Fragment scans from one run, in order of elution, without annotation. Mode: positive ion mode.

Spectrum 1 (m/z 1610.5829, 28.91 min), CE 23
- 151.9519 <688>
- 245.2373 <777>
- 431.8593 <833>
- 453.8333 <765>
- 548.1454 <797>
- 714.2285 <809>
- 1353.0479 <1000>

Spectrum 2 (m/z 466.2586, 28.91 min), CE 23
- 51.0012 <982>
- 138.0221 <1000>
- 154.2034 <961>
- 178.9840 <901>
- 199.1483 <966>
- 303.0460 <973>

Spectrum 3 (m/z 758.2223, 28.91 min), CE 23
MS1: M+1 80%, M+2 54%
- 80.9480 <55>
- 149.0448 <102>
- 167.0557 <124>
- 202.0891 <73>
- 221.0845 <87>
- 225.0435 <130>
- 239.0954 <174>
- 281.0510 <285>
- 295.1035 <160>
- 299.0619 <1000>
- 299.0820 <65>
- 300.0605 <51>
- 341.0166 <99>
- 344.9764 <59>
- 355.0700 <483>
- 359.0292 <372>
- 369.1217 <64>
- 415.0365 <360>
- 429.0888 <666>
- 503.1078 <626>
- 563.0743 <66>
- 758.2202 <74>

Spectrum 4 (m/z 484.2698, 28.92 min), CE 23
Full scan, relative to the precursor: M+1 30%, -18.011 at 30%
- 78.9237 <877>
- 116.8903 <840>
- 118.0246 <844>
- 135.9373 <846>
- 141.1237 <913>
- 157.9259 <817>
- 228.9332 <1000>
- 350.0384 <980>

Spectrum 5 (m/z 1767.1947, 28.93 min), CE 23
- 162.4975 <618>
- 165.5144 <547>
- 165.6939 <745>
- 201.5122 <636>
- 202.0890 <1000>
- 206.1584 <738>
- 264.6778 <590>
- 319.2986 <597>
- 537.2910 <624>
- 789.8704 <613>
- 920.3385 <718>

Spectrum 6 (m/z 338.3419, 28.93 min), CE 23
- 52.1583 <229>
- 62.1701 <235>
- 66.1291 <218>
- 77.2450 <231>
- 88.3178 <201>
- 98.2923 <218>
- 101.5796 <230>
- 176.6763 <215>
- 338.3419 <1000>

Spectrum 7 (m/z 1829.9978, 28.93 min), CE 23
- 184.8212 <786>
- 220.6916 <816>
- 328.2586 <859>
- 373.9726 <844>
- 644.6467 <819>
- 763.0435 <927>
- 953.5195 <1000>
- 1285.8429 <951>
- 1366.9473 <960>
- 1769.9208 <939>

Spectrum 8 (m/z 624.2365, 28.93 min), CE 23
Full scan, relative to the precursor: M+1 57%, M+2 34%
- 143.8854 <444>
- 152.8042 <566>
- 202.0890 <1000>
- 263.7077 <501>
- 295.1035 <524>
- 511.5664 <495>

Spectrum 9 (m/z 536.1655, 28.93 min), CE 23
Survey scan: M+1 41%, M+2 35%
- 69.9200 <203>
- 94.1204 <244>
- 281.0513 <348>
- 299.0620 <1000>
- 415.0378 <551>
- 459.8666 <266>
- 467.0326 <300>
- 468.9143 <237>
- 503.1093 <232>

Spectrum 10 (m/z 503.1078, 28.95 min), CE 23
- 80.9514 <232>
- 85.9648 <234>
- 149.0450 <311>
- 170.1586 <231>
- 281.0514 <227>
- 299.0620 <1000>
- 359.0295 <311>
- 398.9845 <270>
- 399.7460 <226>
- 415.0377 <754>

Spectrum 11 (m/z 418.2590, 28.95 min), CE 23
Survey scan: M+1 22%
- 50.8990 <816>
- 56.0090 <868>
- 61.9599 <841>
- 66.0366 <950>
- 91.1126 <896>
- 269.1813 <837>
- 332.6515 <861>
- 355.8041 <1000>

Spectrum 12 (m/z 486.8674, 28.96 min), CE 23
- 73.0042 <854>
- 127.0267 <1000>
- 163.9871 <820>
- 168.2181 <958>
- 295.0561 <843>
- 364.3372 <992>
- 368.1198 <839>
- 378.7881 <910>

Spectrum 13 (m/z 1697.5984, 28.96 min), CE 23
- 644.2531 <777>
- 807.9302 <1000>
- 958.5054 <924>

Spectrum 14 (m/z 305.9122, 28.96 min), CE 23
- 55.9725 <429>
- 58.9161 <481>
- 112.9539 <504>
- 148.1008 <434>
- 174.9868 <471>
- 184.1710 <455>
- 202.0891 <1000>

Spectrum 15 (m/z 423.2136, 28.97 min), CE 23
- 73.9583 <137>
- 92.9378 <116>
- 202.0658 <215>
- 249.2446 <133>
- 308.7378 <116>
- 423.2136 <1000>

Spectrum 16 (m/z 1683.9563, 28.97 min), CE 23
- 205.3110 <684>
- 205.8382 <669>
- 261.8099 <722>
- 1298.8606 <1000>
- 1311.9651 <800>

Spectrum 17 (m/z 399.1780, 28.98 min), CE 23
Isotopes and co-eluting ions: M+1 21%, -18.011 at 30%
- 59.0648 <22>
- 98.9745 <25>
- 106.9585 <26>
- 217.8122 <26>
- 340.9098 <25>
- 342.8381 <23>
- 374.3817 <30>
- 399.1776 <1000>

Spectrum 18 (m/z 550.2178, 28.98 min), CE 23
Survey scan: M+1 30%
- 61.0318 <507>
- 130.8435 <554>
- 132.9558 <488>
- 202.0892 <1000>
- 251.7414 <473>
- 447.8298 <497>

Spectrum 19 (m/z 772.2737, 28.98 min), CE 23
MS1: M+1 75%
- 80.8996 <503>
- 115.9067 <566>
- 120.9571 <546>
- 202.0660 <772>
- 202.0889 <843>
- 239.0957 <1000>
- 243.9420 <519>
- 354.1315 <542>
- 369.1211 <717>
- 395.6555 <517>
- 474.7221 <518>
- 739.9532 <649>

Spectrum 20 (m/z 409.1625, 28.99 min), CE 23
- 50.9995 <236>
- 57.9881 <242>
- 92.9079 <283>
- 95.9976 <243>
- 257.7453 <234>
- 392.2539 <258>
- 409.1631 <1000>

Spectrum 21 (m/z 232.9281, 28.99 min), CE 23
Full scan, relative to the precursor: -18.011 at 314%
- 88.9782 <832>
- 103.1027 <862>
- 170.9202 <783>
- 224.1414 <739>
- 231.1676 <765>
- 232.9273 <1000>

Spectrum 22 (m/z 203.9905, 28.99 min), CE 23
- 165.9373 <184>
- 203.9907 <1000>

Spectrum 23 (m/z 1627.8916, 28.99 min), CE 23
- 206.5319 <769>
- 257.6655 <745>
- 350.7009 <816>
- 622.1249 <771>
- 830.9624 <843>
- 1021.4471 <915>
- 1222.9155 <1000>

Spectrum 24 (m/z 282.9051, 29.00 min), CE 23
- 62.0082 <510>
- 85.8774 <617>
- 98.8982 <570>
- 105.8515 <703>
- 105.8565 <620>
- 136.0676 <534>
- 202.0658 <1000>
- 244.7378 <555>
- 255.0784 <689>
- 262.0542 <564>

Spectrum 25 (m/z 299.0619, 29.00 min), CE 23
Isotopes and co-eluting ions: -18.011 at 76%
- 64.0090 <805>
- 123.0271 <879>
- 225.1264 <972>
- 299.0625 <1000>

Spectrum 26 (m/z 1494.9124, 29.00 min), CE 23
- 248.8450 <918>
- 381.4286 <992>
- 384.3728 <726>
- 566.7110 <834>
- 575.4009 <744>
- 745.3290 <782>
- 836.2241 <773>
- 1427.1202 <1000>
- 1449.6292 <867>

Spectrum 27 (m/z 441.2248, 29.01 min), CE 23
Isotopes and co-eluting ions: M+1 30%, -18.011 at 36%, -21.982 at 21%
- 59.0533 <37>
- 88.8983 <41>
- 206.1099 <54>
- 270.1521 <42>
- 441.2245 <1000>

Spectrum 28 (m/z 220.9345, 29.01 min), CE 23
- 90.9766 <1000>
- 105.0141 <202>
- 122.8780 <204>
- 136.8369 <242>
- 182.9946 <224>
- 202.0657 <341>

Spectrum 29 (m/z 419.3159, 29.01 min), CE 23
- 65.1785 <938>
- 66.3508 <845>
- 81.5485 <892>
- 84.7269 <805>
- 107.9236 <846>
- 110.6263 <792>
- 263.1418 <863>
- 338.4375 <896>
- 391.9413 <1000>

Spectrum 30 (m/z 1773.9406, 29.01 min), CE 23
- 152.5169 <483>
- 160.4557 <486>
- 168.6770 <570>
- 202.0890 <1000>
- 207.1414 <513>
- 241.2764 <541>
- 263.7378 <538>
- 328.4023 <501>
- 341.5679 <532>
- 433.1442 <603>
- 917.3848 <563>
- 1194.4115 <651>
- 1503.7460 <663>

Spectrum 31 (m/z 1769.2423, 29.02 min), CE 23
- 154.5845 <417>
- 187.2568 <436>
- 197.6620 <471>
- 202.0597 <715>
- 202.0889 <1000>
- 253.3264 <566>
- 283.8103 <465>
- 378.2129 <497>
- 726.1557 <509>
- 831.2010 <578>
- 1088.6163 <490>

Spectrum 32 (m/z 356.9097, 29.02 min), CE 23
- 54.5597 <745>
- 57.1686 <799>
- 80.1234 <718>
- 91.7419 <711>
- 97.4495 <1000>
- 197.5238 <804>
- 198.4705 <805>
- 274.8915 <879>
- 287.0066 <998>
- 299.5701 <885>

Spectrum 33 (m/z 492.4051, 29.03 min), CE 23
- 55.8900 <862>
- 62.0235 <881>
- 63.0618 <820>
- 216.8188 <911>
- 296.8104 <848>
- 322.2616 <886>
- 393.2090 <1000>

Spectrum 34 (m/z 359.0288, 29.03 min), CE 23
- 88.1251 <1000>
- 119.0968 <993>
- 184.8291 <896>
- 308.9920 <818>

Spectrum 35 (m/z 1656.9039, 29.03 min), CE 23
- 151.4266 <863>
- 164.9750 <725>
- 165.9768 <743>
- 174.7368 <709>
- 827.0526 <749>
- 941.1029 <789>
- 1327.9340 <1000>
- 1614.7756 <751>

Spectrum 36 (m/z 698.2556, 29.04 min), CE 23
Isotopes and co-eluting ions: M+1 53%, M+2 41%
- 80.9477 <669>
- 90.8723 <480>
- 124.8544 <608>
- 145.1288 <576>
- 146.0479 <517>
- 176.1725 <490>
- 177.8394 <512>
- 198.1674 <597>
- 239.0948 <1000>
- 272.2770 <565>
- 293.7783 <574>
- 295.1020 <618>
- 369.1221 <708>
- 427.6668 <591>
- 489.8531 <504>
- 525.5685 <609>
- 534.6436 <569>
- 549.8553 <595>

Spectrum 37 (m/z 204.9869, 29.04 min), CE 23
- 71.0958 <101>
- 83.0829 <100>
- 88.9781 <188>
- 89.1114 <93>
- 95.9385 <98>
- 179.2022 <111>
- 204.9872 <1000>

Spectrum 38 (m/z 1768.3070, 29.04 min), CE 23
- 161.6117 <799>
- 165.1505 <793>
- 211.8626 <793>
- 272.5944 <940>
- 337.0543 <831>
- 852.2108 <1000>
- 1174.3842 <933>
- 1358.8936 <988>

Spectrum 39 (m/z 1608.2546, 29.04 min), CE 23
- 161.0933 <813>
- 167.8488 <749>
- 191.5223 <738>
- 229.5863 <854>
- 270.5606 <735>
- 281.7410 <794>
- 303.5157 <714>
- 803.4664 <793>
- 1115.0297 <915>
- 1168.2302 <873>
- 1235.2639 <1000>
- 1312.0885 <993>
- 1453.0409 <826>
- 1573.1638 <902>

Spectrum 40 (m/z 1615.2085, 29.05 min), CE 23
- 157.2337 <495>
- 202.0891 <1000>
- 225.9364 <502>
- 233.4940 <528>
- 247.0624 <586>
- 260.5888 <643>
- 419.1790 <551>
- 615.2791 <529>
- 1251.5959 <807>

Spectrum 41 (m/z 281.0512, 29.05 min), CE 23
- 56.0457 <550>
- 77.9038 <521>
- 102.1133 <547>
- 112.9694 <538>
- 202.0892 <1000>
- 202.2238 <488>
- 281.0512 <818>

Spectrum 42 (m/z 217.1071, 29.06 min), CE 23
- 155.0703 <233>
- 217.1069 <1000>

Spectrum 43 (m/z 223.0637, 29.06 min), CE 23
- 97.1347 <128>
- 101.0842 <148>
- 141.9452 <158>
- 223.0639 <1000>

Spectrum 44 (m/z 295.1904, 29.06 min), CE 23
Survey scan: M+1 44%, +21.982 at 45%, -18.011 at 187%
- 55.6446 <630>
- 56.3538 <589>
- 58.4779 <637>
- 64.1471 <569>
- 74.4188 <639>
- 79.6084 <674>
- 133.5281 <754>
- 146.2303 <744>
- 148.8861 <677>
- 164.9204 <1000>
- 166.7438 <733>
- 177.7212 <660>
- 189.2556 <708>
- 213.2007 <583>

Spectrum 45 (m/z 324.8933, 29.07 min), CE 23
- 50.3436 <817>
- 51.8273 <785>
- 86.9054 <715>
- 88.9777 <702>
- 99.9823 <876>
- 156.6320 <1000>
- 166.5820 <783>
- 170.3465 <892>
- 298.4398 <827>

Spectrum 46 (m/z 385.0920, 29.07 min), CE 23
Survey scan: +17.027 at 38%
- 90.0014 <151>
- 96.8995 <165>
- 239.7516 <186>
- 339.7154 <149>
- 385.0918 <1000>

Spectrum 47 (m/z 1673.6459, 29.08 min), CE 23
- 171.3015 <870>
- 261.2949 <893>
- 285.9394 <834>
- 472.2239 <846>
- 513.2167 <780>
- 645.6815 <833>
- 979.5808 <815>
- 1284.3917 <867>
- 1356.1545 <777>
- 1383.7408 <804>
- 1502.0747 <861>
- 1646.1434 <1000>

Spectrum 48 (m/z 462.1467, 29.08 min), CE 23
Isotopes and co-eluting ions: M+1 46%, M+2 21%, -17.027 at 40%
- 55.0848 <876>
- 58.9065 <896>
- 89.9736 <958>
- 94.9826 <845>
- 129.0517 <919>
- 163.8507 <902>
- 227.2023 <1000>
- 356.6690 <829>

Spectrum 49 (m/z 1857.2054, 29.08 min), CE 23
- 183.7608 <519>
- 202.0890 <1000>
- 202.4832 <459>
- 267.7930 <509>
- 279.5754 <503>
- 324.2687 <490>
- 473.3129 <552>
- 485.0663 <492>
- 751.7513 <505>

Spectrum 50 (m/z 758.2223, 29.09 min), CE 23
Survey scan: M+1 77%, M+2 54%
- 80.9480 <45>
- 149.0451 <116>
- 167.0557 <97>
- 171.8147 <32>
- 221.0848 <165>
- 225.0432 <65>
- 239.0953 <181>
- 281.0504 <261>
- 295.1034 <101>
- 299.0617 <1000>
- 300.0623 <41>
- 310.7956 <41>
- 341.0177 <66>
- 355.0700 <373>
- 359.0294 <353>
- 415.0364 <321>
- 427.3752 <35>
- 429.0886 <567>
- 503.1078 <486>
- 536.5731 <40>
- 758.2214 <87>

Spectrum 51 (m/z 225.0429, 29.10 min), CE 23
- 67.0393 <280>
- 137.1317 <336>
- 225.0433 <1000>

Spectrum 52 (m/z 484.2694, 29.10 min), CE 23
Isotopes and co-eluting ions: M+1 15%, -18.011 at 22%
- 65.9797 <440>
- 129.8964 <493>
- 189.8596 <411>
- 334.1826 <482>
- 484.2751 <1000>

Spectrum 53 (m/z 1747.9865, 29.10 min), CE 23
- 189.9535 <751>
- 261.8124 <781>
- 311.7160 <749>
- 332.4271 <844>
- 588.7021 <824>
- 668.2359 <868>
- 864.4407 <746>
- 873.3602 <777>
- 1166.0343 <1000>
- 1299.5834 <842>

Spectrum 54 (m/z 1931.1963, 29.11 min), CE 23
- 166.4189 <767>
- 180.3555 <749>
- 208.5653 <686>
- 330.7524 <776>
- 351.5051 <805>
- 741.4182 <682>
- 750.0230 <1000>
- 977.2516 <757>
- 1060.4269 <832>
- 1147.0795 <898>
- 1186.5360 <868>

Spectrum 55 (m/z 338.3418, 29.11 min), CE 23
- 59.9001 <303>
- 93.9634 <283>
- 129.0549 <295>
- 202.0890 <589>
- 278.2552 <257>
- 338.3418 <1000>

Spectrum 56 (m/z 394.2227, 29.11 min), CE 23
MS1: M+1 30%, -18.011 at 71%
- 53.0434 <952>
- 118.9520 <916>
- 219.9633 <969>
- 253.2678 <1000>
- 260.0453 <904>
- 349.8928 <958>
- 380.6547 <987>

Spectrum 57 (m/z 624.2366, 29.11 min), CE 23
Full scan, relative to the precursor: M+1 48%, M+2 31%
- 66.0733 <588>
- 71.9487 <678>
- 126.9311 <636>
- 166.0333 <571>
- 171.8700 <576>
- 239.0946 <716>
- 295.1035 <1000>
- 491.1378 <612>
- 499.8927 <614>

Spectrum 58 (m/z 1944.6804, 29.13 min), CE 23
- 157.2652 <637>
- 202.0889 <1000>
- 224.2502 <623>
- 240.4239 <584>
- 335.7221 <633>
- 448.6876 <675>
- 530.5630 <615>
- 1509.7667 <689>
- 1713.7241 <830>
- 1918.2759 <759>

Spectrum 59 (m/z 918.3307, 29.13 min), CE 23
- 159.0091 <795>
- 218.1041 <1000>
- 222.9946 <754>
- 455.0495 <807>
- 610.4278 <835>

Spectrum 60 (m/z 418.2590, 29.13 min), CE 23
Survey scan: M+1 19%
- 56.9325 <903>
- 95.8684 <874>
- 98.9776 <975>
- 252.8287 <1000>
- 317.7536 <982>

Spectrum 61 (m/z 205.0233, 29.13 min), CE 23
- 64.0217 <87>
- 88.9781 <246>
- 169.0300 <110>
- 205.0231 <1000>

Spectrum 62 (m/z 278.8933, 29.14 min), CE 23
- 52.0456 <989>
- 52.9338 <929>
- 79.0530 <908>
- 189.9391 <1000>
- 259.2722 <946>

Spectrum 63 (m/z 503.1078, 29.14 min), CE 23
- 142.8929 <235>
- 149.0446 <297>
- 221.7784 <254>
- 267.2098 <275>
- 281.0510 <512>
- 299.0619 <1000>
- 342.0387 <263>
- 354.8362 <259>
- 360.9897 <245>
- 415.0380 <458>
- 503.1078 <399>

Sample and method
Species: Homo sapiens
MS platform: Thermo Orbitrap Exploris 240
This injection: treatment: mock infection; time: 48 hours post infection; strain: HFF-hTERT fibroblasts; material: cultured fibroblast cells; infection status: Uninfected; chromatography: Reversed phase; Phenomenex Kinetex C18 (100 x 2.1mm,2.6um)
Title: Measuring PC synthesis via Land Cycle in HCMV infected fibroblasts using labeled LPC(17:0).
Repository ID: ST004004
